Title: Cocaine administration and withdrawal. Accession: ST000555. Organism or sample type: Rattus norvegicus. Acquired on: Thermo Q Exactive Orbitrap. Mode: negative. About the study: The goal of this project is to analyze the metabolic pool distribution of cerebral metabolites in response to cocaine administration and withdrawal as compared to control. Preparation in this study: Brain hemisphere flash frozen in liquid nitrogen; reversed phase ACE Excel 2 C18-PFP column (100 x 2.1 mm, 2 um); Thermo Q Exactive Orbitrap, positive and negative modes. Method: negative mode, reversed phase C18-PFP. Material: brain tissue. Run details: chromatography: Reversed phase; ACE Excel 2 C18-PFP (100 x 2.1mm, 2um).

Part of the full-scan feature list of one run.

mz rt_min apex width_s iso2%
614.7 0.66 1.6e4 2 -
758.2 0.66 1.2e4 6 -
453.0 0.66 1.2e4 5 -
980.0 0.66 1.2e4 6 -
321.0 0.67 3.2e4 3 -
148.1 0.67 3.1e4 3 -
443.1 0.67 3.0e4 3 -
371.0 0.67 3.0e4 4 -
436.9 0.67 2.9e4 2 -
406.0 0.67 2.8e4 2 -
130.0 0.67 2.7e4 2 -
349.0 0.67 2.6e4 4 -
553.9 0.67 2.5e4 4 -
939.8 0.67 2.4e4 3 -
929.0 0.67 2.4e4 4 -
504.1 0.67 2.3e4 4 -
845.9 0.67 2.2e4 6 -
597.0 0.67 2.2e4 4 -
541.8 0.67 2.1e4 5 -
837.0 0.67 2.1e4 5 -
444.0 0.67 2.1e4 4 -
226.1 0.67 2.0e4 5 -
696.9 0.67 1.9e4 2 -
987.8 0.67 1.9e4 5 -
153.0 0.67 1.7e4 4 -
567.9 0.67 1.7e4 4 -
522.9 0.67 1.6e4 4 -
738.5 0.67 1.6e4 4 -
752.5 0.67 1.5e4 4 -
233.0 0.67 1.5e4 3 -
937.0 0.67 1.4e4 4 -
382.1 0.67 3.1e4 4 -
274.1 0.67 3.1e4 4 -
103.1 0.67 3.1e4 3 -
340.1 0.67 2.9e4 4 -
411.1 0.67 2.7e4 4 -
386.0 0.67 2.6e4 4 -
231.0 0.67 2.5e4 4 -
621.8 0.67 2.4e4 3 -
862.8 0.67 2.4e4 4 -
175.1 0.67 2.4e4 2 -
833.7 0.67 2.4e4 4 -
884.7 0.67 2.3e4 1 -
329.9 0.67 2.2e4 5 -
408.1 0.67 2.2e4 4 -
600.9 0.67 2.1e4 4 -
619.0 0.67 2.1e4 2 -
203.1 0.67 2.0e4 4 -
542.7 0.67 2.0e4 3 -
223.0 0.67 1.9e4 4 -
593.0 0.67 1.9e4 4 -
650.0 0.67 1.8e4 5 -
412.1 0.67 1.8e4 2 -
520.7 0.67 1.8e4 5 -
562.5 0.67 1.8e4 3 -
699.7 0.67 1.7e4 4 -
362.1 0.67 1.7e4 4 -
147.1 0.67 1.7e4 2 -
709.7 0.67 1.6e4 5 -
207.1 0.67 1.5e4 2 -
106.1 0.67 1.4e4 2 -
545.1 0.67 1.4e4 6 -
797.9 0.67 1.3e4 2 -
209.1 0.67 1.1e4 2 -
994.9 0.67 9.4e3 2 -
116.1 0.68 3.1e4 3 -
250.1 0.68 3.0e4 4 -
343.0 0.68 2.2e4 2 -
842.0 0.68 2.0e4 2 -
588.0 0.68 1.8e4 2 -
228.2 0.68 1.7e4 5 -
151.1 0.68 1.7e4 3 -
897.0 0.68 1.7e4 2 -
726.5 0.68 1.6e4 3 -
582.0 0.68 1.2e4 2 -
566.1 0.68 1.2e4 2 -
790.9 0.68 1.2e4 2 -
811.1 0.68 9.9e3 3 -
189.1 0.69 3.0e4 2 -
575.0 0.69 3.0e4 5 -
590.9 0.69 2.8e4 4 -
273.0 0.69 2.4e4 4 -
552.9 0.69 2.3e4 5 -
257.0 0.69 2.2e4 4 -
737.0 0.69 2.2e4 4 -
558.9 0.69 2.0e4 4 -
600.2 0.69 1.9e4 4 -
264.0 0.69 1.5e4 2 -
424.0 0.69 1.0e4 2 -
920.5 0.69 2.8e4 2 -
910.4 0.69 2.2e4 2 -
568.9 0.69 2.0e4 5 -
121.1 0.69 1.7e4 2 -
873.2 0.69 1.1e4 3 -
531.0 0.70 2.6e4 3 -
658.4 0.70 8.6e3 2 -
238.1 0.70 6.7e3 2 -
502.4 0.71 2.8e4 3 -
387.0 0.71 2.7e4 7 -
774.0 0.71 2.6e4 3 -
774.7 0.71 2.4e4 2 -
985.9 0.71 1.9e4 2 -
552.1 0.71 1.6e4 2 -
890.1 0.71 1.0e4 3 -
221.1 0.71 3.0e4 7 -
947.8 0.71 2.7e4 4 -
598.9 0.71 2.4e4 3 -
883.0 0.71 2.3e4 2 -
355.1 0.71 2.0e4 5 -
643.7 0.71 1.2e4 2 -
176.1 0.71 1.0e4 3 -
781.8 0.71 9.0e3 2 -
979.1 0.71 7.5e3 3 -
211.1 0.71 6.0e3 2 -
786.1 0.72 3.1e4 2 -
682.3 0.72 2.6e4 2 -
772.9 0.72 2.3e4 3 -
444.0 0.72 1.9e4 3 -
599.4 0.72 1.7e4 4 -
818.0 0.72 1.7e4 2 -
779.2 0.72 1.6e4 2 -
992.1 0.72 7.6e3 2 -
878.9 0.72 7.1e3 3 -
524.2 0.72 6.8e3 2 -
792.1 0.72 6.0e3 3 -
207.9 0.73 3.2e4 3 -
889.3 0.73 2.4e4 3 -
280.9 0.73 1.9e4 3 -
516.2 0.73 1.9e4 5 -
618.0 0.73 1.6e4 2 -
870.2 0.73 1.5e4 3 -
955.1 0.73 1.4e4 3 -
940.8 0.73 1.3e4 4 -
320.0 0.73 1.1e4 2 -
426.1 0.73 9.2e3 2 -
456.0 0.73 9.1e3 2 -
534.1 0.73 7.9e3 3 -
704.2 0.73 5.7e3 3 -
857.0 0.73 5.4e3 3 -
844.9 0.74 2.6e4 2 -
129.1 0.74 1.4e4 3 -
377.1 0.74 7.3e3 2 -
974.2 0.74 5.3e3 1 -
469.0 0.74 5.3e3 6 -
622.9 0.74 4.9e3 3 -
362.1 0.74 2.4e4 2 -
220.1 0.74 9.8e3 2 -
562.1 0.74 5.7e3 2 -
538.4 0.74 5.4e3 3 -
450.2 0.74 4.9e3 3 -
158.1 0.75 3.1e4 3 -
606.0 0.75 2.7e4 5 -
97.0 0.75 1.2e4 10 -
159.1 0.75 1.0e4 3 -
233.1 0.76 1.4e4 3 -
445.9 0.76 6.9e3 2 -
230.1 0.76 5.5e3 6 -
316.2 0.76 3.2e4 4 18
365.1 0.76 3.0e4 4 -
144.1 0.76 2.2e4 2 -
278.1 0.76 1.2e4 3 -
420.0 0.76 8.8e3 2 -
421.1 0.76 6.4e3 4 -
242.1 0.76 6.0e3 3 -
448.1 0.76 5.4e3 4 -
478.9 0.77 1.5e4 2 -
274.2 0.77 1.0e4 3 -
530.1 0.77 6.9e3 5 -
532.0 0.77 6.8e3 2 -
399.4 0.77 6.7e3 4 -
275.2 0.77 5.7e3 3 -
160.0 0.78 1.5e4 4 -
414.0 0.78 1.3e4 2 -
372.1 0.78 8.5e3 3 -
767.1 0.78 8.4e3 3 -
648.1 0.78 8.3e3 4 -
398.1 0.78 7.5e3 2 -
400.2 0.78 5.1e3 2 -
771.1 0.79 2.5e4 3 20
605.2 0.79 1.2e4 4 -
305.1 0.79 9.4e3 2 -
351.2 0.79 9.2e3 3 -
528.0 0.79 9.1e3 2 -
441.1 0.79 8.1e3 2 -
259.2 0.79 5.1e3 6 -
313.1 0.79 5.0e3 2 -
289.1 0.79 4.9e3 3 -
757.0 0.79 2.7e4 2 9
658.1 0.79 2.4e4 7 -
691.1 0.79 7.4e3 2 -
217.2 0.79 7.1e3 3 -
216.2 0.79 6.7e3 6 -
781.2 0.79 6.4e3 3 -
385.2 0.79 6.3e3 3 -
267.1 0.79 6.2e3 3 -
471.0 0.79 5.3e3 4 -
470.0 0.79 5.1e3 4 -
820.0 0.79 5.1e3 4 -
383.2 0.80 3.2e4 2 -
601.2 0.80 3.2e4 3 -
